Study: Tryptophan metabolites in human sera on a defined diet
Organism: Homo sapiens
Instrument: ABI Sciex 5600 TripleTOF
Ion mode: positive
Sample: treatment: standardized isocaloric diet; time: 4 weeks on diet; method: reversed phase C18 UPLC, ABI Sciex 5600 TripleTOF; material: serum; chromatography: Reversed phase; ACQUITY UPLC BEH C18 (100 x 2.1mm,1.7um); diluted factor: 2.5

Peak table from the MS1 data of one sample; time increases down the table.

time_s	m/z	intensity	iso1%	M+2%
377	327.238	1.7e2	-	-
377	283.205	1.6e2	-	-
377	371.358	1.5e2	-	-
377	349.222	5.9e1	-	-
380	53.016	2.7e2	-	-
380	55.937	1.9e2	-	-
380	126.066	1.0e2	-	-
380	53.847	7.3e1	-	-
380	128.080	6.3e1	-	-
382	335.162	9.0e2	-	-
382	377.257	8.6e2	17	-
382	301.185	8.2e2	-	-
382	210.133	4.4e2	-	-
382	99.976	4.2e2	-	-
382	113.972	4.2e2	-	-
382	235.194	3.6e2	-	-
382	171.117	3.5e2	-	-
382	159.978	3.2e2	-	-
382	239.153	2.6e2	-	-
382	381.324	1.3e2	-	-
384	153.037	8.8e2	-	-
384	236.192	6.0e2	-	-
384	130.076	5.7e2	-	-
384	217.129	4.8e2	-	-
384	188.088	4.7e2	-	-
384	175.052	3.4e2	-	-
384	193.141	1.7e2	-	-
384	113.069	1.6e2	-	-
384	209.138	1.5e2	-	-
384	413.315	1.0e2	-	-
384	355.111	9.3e1	-	-
384	135.056	7.3e1	-	-
384	104.079	6.4e1	-	-
384	200.093	6.2e1	-	-
384	95.057	5.5e1	-	-
386	89.946	6.7e2	-	-
386	327.118	5.9e2	-	-
386	215.150	5.8e2	-	-
386	107.959	5.6e2	-	-
386	225.136	4.3e2	-	-
386	193.104	4.0e2	-	-
386	172.995	3.8e2	-	-
386	111.089	3.0e2	-	-
386	187.078	3.0e2	-	-
386	129.081	2.5e2	-	-
386	123.066	2.4e2	-	-
386	120.089	2.4e2	-	-
386	265.135	2.4e2	-	-
386	90.513	2.1e2	-	-
386	74.065	1.9e2	-	-
389	166.103	3.0e2	-	-
389	391.238	2.9e2	-	-
389	221.139	1.7e2	-	-
389	180.119	1.4e2	-	-
389	132.078	1.0e2	-	-
389	144.078	1.0e2	-	-
389	171.165	9.3e1	-	-
389	311.181	8.9e1	-	-
389	223.156	8.8e1	-	-
391	259.181	4.2e2	-	-
391	153.105	3.5e2	-	-
391	102.021	6.1e1	-	-
393	272.064	7.3e2	-	-
393	171.014	4.5e2	-	-
393	140.082	2.6e2	-	-
393	317.194	2.5e2	-	-
393	351.342	2.1e2	-	-
393	167.933	1.0e2	-	-
393	251.153	1.0e2	-	-
393	163.127	9.0e1	-	-
393	125.997	7.1e1	-	-
396	345.226	1.4e2	-	-
396	132.113	6.4e1	-	-
396	149.072	6.1e1	-	-
396	85.947	6.0e1	-	-
398	122.106	5.5e2	-	-
398	186.975	5.3e2	-	-
398	117.969	2.2e2	-	-
398	371.146	2.1e2	-	-
398	56.968	2.1e2	-	-
398	367.345	2.0e2	-	-
398	99.958	1.9e2	-	-
398	73.949	1.9e2	-	-
398	135.093	1.8e2	-	-
398	157.981	1.8e2	-	-
398	84.003	1.6e2	-	-
398	131.127	1.3e2	-	-
398	143.121	1.2e2	-	-
398	215.995	1.1e2	-	-
398	181.140	1.0e2	-	-
398	163.091	9.8e1	-	-
400	169.103	8.2e1	-	-
400	270.307	6.4e1	-	-
400	123.128	4.8e1	-	-
400	255.188	4.3e1	-	-
403	421.289	5.5e2	-	-
403	225.133	3.7e2	-	-
403	221.105	3.3e2	-	-
403	167.122	2.9e2	-	-
403	313.180	2.3e2	-	-
403	399.305	1.7e2	-	-
403	151.089	1.4e2	-	-
403	209.101	1.2e2	-	-
403	222.136	7.8e1	-	-
403	111.053	7.2e1	-	-
403	305.193	6.9e1	-	-
403	271.293	6.6e1	-	-
403	158.169	5.9e1	-	-
403	118.949	4.8e1	-	-
405	173.097	9.3e2	-	-
405	226.040	8.8e2	-	-
405	227.047	6.6e2	-	-
405	325.258	5.1e2	-	-
405	152.030	4.5e2	-	-
405	188.070	2.5e2	-	-
405	215.046	2.0e2	-	-
405	281.166	1.7e2	-	-
405	234.115	1.5e2	-	-
405	191.959	1.1e2	-	-
405	185.136	1.0e2	-	-
405	235.119	9.2e1	-	-
405	170.133	8.9e1	-	-
405	127.087	8.7e1	-	-
405	230.125	7.3e1	-	-
405	212.148	7.0e1	-	-
405	115.097	5.1e1	-	-
407	183.120	8.6e2	16	-
407	137.108	4.6e2	-	-
407	165.107	1.8e2	-	-
407	169.138	1.8e2	-	-
407	110.969	1.2e2	-	-
407	177.072	1.1e2	-	-
407	257.170	1.0e2	-	-
407	370.321	9.7e1	-	-
409	155.121	5.4e2	16	-
409	119.096	2.5e2	-	-
412	121.111	9.3e1	-	-
414	267.150	3.8e2	-	-
414	286.234	2.7e2	-	-
414	59.052	5.1e1	-	-
419	273.197	5.4e2	23	-
419	193.102	1.9e2	-	-
419	251.212	1.2e2	-	-
419	128.081	5.5e1	-	-
419	96.052	3.9e1	-	-
421	334.205	6.2e2	-	-
421	310.236	5.0e2	-	-
421	361.223	3.1e2	-	-
421	241.094	1.3e2	-	-
421	172.115	9.6e1	-	-
421	116.985	8.2e1	-	-
421	239.262	6.1e1	-	-
423	149.058	1.8e2	-	-
423	141.001	1.1e2	-	-
423	171.163	8.7e1	-	-
423	178.140	8.0e1	-	-
423	102.022	6.2e1	-	-
426	153.142	4.2e2	-	-
426	190.952	2.9e2	-	-
426	135.128	2.7e2	-	-
426	140.106	2.4e2	-	-
426	130.061	2.3e2	-	-
426	242.201	1.9e2	-	-
426	165.080	1.9e2	-	-
426	153.068	1.9e2	-	-
426	301.176	1.6e2	-	-
426	144.116	1.6e2	-	-
426	171.096	1.3e2	-	-
426	90.954	1.3e2	-	-
426	167.934	9.5e1	-	-
426	171.014	8.8e1	-	-
426	151.936	7.7e1	-	-
426	115.949	7.7e1	-	-
428	229.166	3.0e2	-	-
428	208.964	2.5e2	-	-
428	221.167	1.0e2	-	-
428	112.085	7.8e1	-	-
428	140.000	6.1e1	-	-
428	82.019	5.6e1	-	-
428	68.998	5.5e1	-	-
428	105.042	5.1e1	-	-
428	91.511	4.0e1	-	-
430	319.165	8.3e2	-	-
430	369.289	4.3e2	-	-
430	141.972	3.7e2	-	-
430	126.975	3.4e2	-	-
430	199.115	3.3e2	-	-
430	127.051	2.8e2	-	-
430	261.157	2.8e2	-	-
430	183.118	2.7e2	-	-
430	99.977	2.7e2	-	-
430	213.134	2.3e2	-	-
430	386.320	2.3e2	-	-
430	161.027	2.2e2	-	-
430	203.074	2.2e2	-	-
430	145.967	2.1e2	-	-
430	149.107	2.1e2	-	-
430	184.903	1.8e2	-	-
430	151.126	1.8e2	-	-
430	108.090	1.8e2	-	-
